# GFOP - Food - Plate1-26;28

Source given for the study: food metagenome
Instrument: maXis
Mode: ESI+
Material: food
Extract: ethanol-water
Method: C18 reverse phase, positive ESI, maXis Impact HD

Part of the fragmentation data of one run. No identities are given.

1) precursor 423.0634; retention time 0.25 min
strong: 365.104, 203.051, 185.041
medium: 135.002, 366.108

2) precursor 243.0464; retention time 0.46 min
strong: 241.154
medium: 127.049, 124.085, 132.076, 109.074, 196.096, 200.126, 110.071, 182.116, 170.093, 126.067, 114.065
weak: 136.080, 110.023

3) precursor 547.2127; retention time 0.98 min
strong: 188.069, 205.096
medium: 189.070, 146.060, 159.089
weak: 206.097, 144.080

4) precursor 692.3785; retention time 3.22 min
strong: 342.129, 240.134, 169.096, 413.167, 241.083, 360.142, 479.264, 141.101, 311.171, 259.094, 324.121, 213.086
medium: 343.131, 408.226, 337.191, 414.170, 431.171, 241.135, 549.320, 102.056, 548.994, 471.329, 382.205, 275.206, 170.099, 283.177, 361.147, 499.309, 550.299, 316.115, 130.051, 583.354, 451.266, 547.826, 548.663, 325.220

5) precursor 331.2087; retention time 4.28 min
strong: 331.209, 255.111
medium: 109.098, 227.112, 329.192, 149.059
weak: 283.107, 202.105

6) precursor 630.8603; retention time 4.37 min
strong: 333.060, 89.059, 133.084, 305.160, 525.293, 437.231, 177.110, 261.130, 393.208, 334.071
medium: 521.267, 335.062, 199.096, 221.136

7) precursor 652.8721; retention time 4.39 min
strong: 133.084, 89.060, 393.211, 305.156, 437.235, 481.262, 217.103, 375.205, 349.182, 137.059, 239.150, 177.110, 525.288
medium: 111.042, 287.153, 306.155, 199.097, 261.129

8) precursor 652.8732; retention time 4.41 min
strong: 133.085, 177.110, 481.261, 89.059, 349.185, 437.228, 213.160, 525.287, 305.159, 136.075, 393.205, 137.061, 217.108, 185.164, 261.128, 175.097, 482.264, 253.081
medium: 507.287, 201.116

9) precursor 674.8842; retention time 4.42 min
strong: 133.086, 89.059, 177.111, 481.261, 437.226, 349.181, 393.208, 87.046, 155.074, 287.151
medium: 243.132, 525.292, 283.178, 213.120, 435.218, 199.098, 217.102, 157.087, 569.308, 111.042

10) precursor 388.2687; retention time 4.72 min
strong: 133.099, 277.216, 147.115, 121.101, 107.084, 171.117, 119.085, 97.064, 159.115, 95.085, 161.132, 145.099, 93.068, 259.201

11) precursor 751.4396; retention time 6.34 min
strong: 437.194, 438.198
medium: 337.235
weak: 439.201

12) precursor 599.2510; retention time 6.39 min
strong: 464.182, 465.185, 404.160
medium: 466.193, 448.193, 599.249, 304.116, 571.256, 596.370, 359.215, 353.199, 389.175, 449.185, 405.161, 392.162, 581.234
weak: 391.157, 371.214, 332.142, 337.231, 283.108, 311.126, 572.258, 387.146

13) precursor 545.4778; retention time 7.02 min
strong: 184.072
medium: 104.106, 255.232, 237.222, 528.343
weak: 219.211, 185.076

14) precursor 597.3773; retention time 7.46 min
strong: 319.223, 301.141
medium: 320.226, 280.237, 279.231
weak: 302.145

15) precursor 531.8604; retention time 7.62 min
strong: 133.085, 177.111, 89.060, 144.077, 166.086
medium: 221.143, 188.104, 90.062, 525.294, 210.116, 124.078, 134.087, 529.355, 333.192, 289.157

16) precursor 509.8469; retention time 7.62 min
strong: 133.085, 89.059, 177.111, 144.077, 507.332, 166.090, 102.065
medium: 134.087, 124.084, 508.336, 80.054, 287.142, 221.136, 289.162, 178.117

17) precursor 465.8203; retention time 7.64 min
strong: 463.322, 133.085, 307.209, 89.060, 177.111
medium: 144.077, 308.215, 289.201, 375.242, 345.232, 131.070, 437.238, 221.138, 178.115, 166.092, 188.104, 155.099, 134.089
weak: 277.094, 339.224

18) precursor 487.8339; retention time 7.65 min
strong: 89.059, 133.086, 177.111, 144.075, 166.091, 80.055, 481.270, 339.217, 397.186

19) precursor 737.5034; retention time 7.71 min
strong: 737.504
weak: 184.074, 357.231, 133.086, 89.059, 345.242, 549.339, 735.440, 734.569, 661.457

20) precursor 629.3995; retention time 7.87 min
strong: 629.398
medium: 89.059, 133.087, 144.076, 177.108
weak: 166.087, 188.103, 124.078, 305.158, 626.891

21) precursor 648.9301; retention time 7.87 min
strong: 321.237, 133.084, 144.077, 177.109, 89.060

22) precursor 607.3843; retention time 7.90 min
strong: 607.384
medium: 144.074, 166.089
weak: 89.059, 177.115, 133.087, 351.247, 221.141, 352.246, 605.420, 604.384, 604.884, 541.362

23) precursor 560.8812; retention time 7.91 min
strong: 133.085, 177.112, 89.059, 144.075, 166.089
medium: 525.290, 210.114, 289.162, 221.140, 102.068, 333.188, 146.092, 311.256, 131.069, 178.114, 80.054, 134.089, 469.250, 559.294

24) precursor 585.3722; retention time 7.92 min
strong: 585.372
medium: 133.086, 177.111, 144.076
weak: 166.089, 89.058, 519.330, 210.116, 351.251, 188.105, 582.375, 582.866

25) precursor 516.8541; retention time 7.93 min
strong: 133.085, 89.060, 177.110, 144.077, 166.089
medium: 221.137, 102.067, 289.164, 375.196, 333.179, 134.085, 188.106, 331.177
weak: 146.093, 305.159, 287.145, 481.264, 124.078, 184.068, 349.184

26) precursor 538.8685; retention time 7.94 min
strong: 133.086, 177.111, 89.059, 144.076, 221.137, 166.090
medium: 525.283, 124.082, 481.261, 102.068, 188.101, 155.098, 457.354, 134.085, 289.161, 391.190, 146.095

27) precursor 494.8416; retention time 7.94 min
strong: 133.085, 177.111, 89.060, 144.075
medium: 102.067, 481.259, 221.136, 166.089, 80.055, 188.103, 178.117, 333.186, 375.197, 403.214, 155.102, 124.080, 261.131, 265.162, 289.162

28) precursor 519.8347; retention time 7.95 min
strong: 519.834
medium: 133.085, 89.059, 144.076, 177.112
weak: 166.089, 184.070, 221.139, 481.270, 289.162, 517.324, 155.096, 507.278, 331.171, 490.054, 134.085, 277.092, 375.189, 505.306, 210.114, 428.233

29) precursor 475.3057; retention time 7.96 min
strong: 475.306
medium: 133.084, 89.059, 177.110, 144.076
weak: 472.296, 472.802, 166.089, 102.068, 437.238, 221.138, 381.194, 289.161, 333.189, 375.199, 419.219, 359.186, 381.695, 473.299, 347.163, 331.178, 131.070, 251.079, 377.211

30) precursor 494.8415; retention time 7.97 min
strong: 133.086, 177.112, 89.060, 481.259, 144.075, 166.088, 102.067, 221.134
medium: 311.192, 331.170, 124.078, 289.163, 482.263, 437.239, 287.145, 333.189, 131.068, 381.202, 403.714

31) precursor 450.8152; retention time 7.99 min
strong: 89.060, 133.085, 177.109, 437.239, 359.181, 144.076, 221.137
medium: 333.189, 166.089, 134.085, 289.163, 102.067, 217.105, 293.146, 393.210, 359.688, 178.116, 251.081, 419.224

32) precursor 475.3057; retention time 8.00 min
strong: 475.306
medium: 133.085, 177.111, 144.077, 89.060, 472.299
weak: 472.795, 251.079, 188.100

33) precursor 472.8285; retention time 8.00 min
strong: 133.085, 177.112, 89.060, 166.092, 221.139, 134.089

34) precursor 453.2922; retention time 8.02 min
strong: 453.293
medium: 133.084, 450.792, 450.288, 177.113

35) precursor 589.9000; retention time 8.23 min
strong: 133.086, 166.089, 177.111, 144.076, 309.243, 89.058, 587.550, 155.100, 188.104

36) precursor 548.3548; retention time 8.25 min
strong: 548.353
medium: 133.085, 144.075
weak: 177.112, 89.060, 166.088, 188.101, 221.139, 545.845, 545.339, 481.263, 210.113, 289.163, 447.231, 525.277, 546.375, 347.169

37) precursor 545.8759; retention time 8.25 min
strong: 133.085, 144.076, 177.111, 89.060, 166.090
medium: 221.135, 289.161, 188.102, 155.102, 333.190, 210.114, 124.080, 309.235

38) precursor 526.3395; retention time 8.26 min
strong: 526.340
medium: 133.085, 89.059
weak: 177.111, 166.089, 144.077, 523.336, 221.141, 375.192, 331.171, 188.100, 289.163, 333.184, 481.263, 524.331, 523.837

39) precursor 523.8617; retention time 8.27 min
strong: 133.085, 89.059, 144.077, 177.109, 166.088, 155.098
medium: 481.264, 289.158, 188.105, 333.190, 184.069, 210.111

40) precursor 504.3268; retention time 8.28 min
strong: 504.328
medium: 177.111, 133.084, 89.059
weak: 166.090, 144.075, 481.262, 221.136, 501.816, 210.117, 403.202, 134.088, 377.213, 501.319, 188.104, 406.216, 283.170
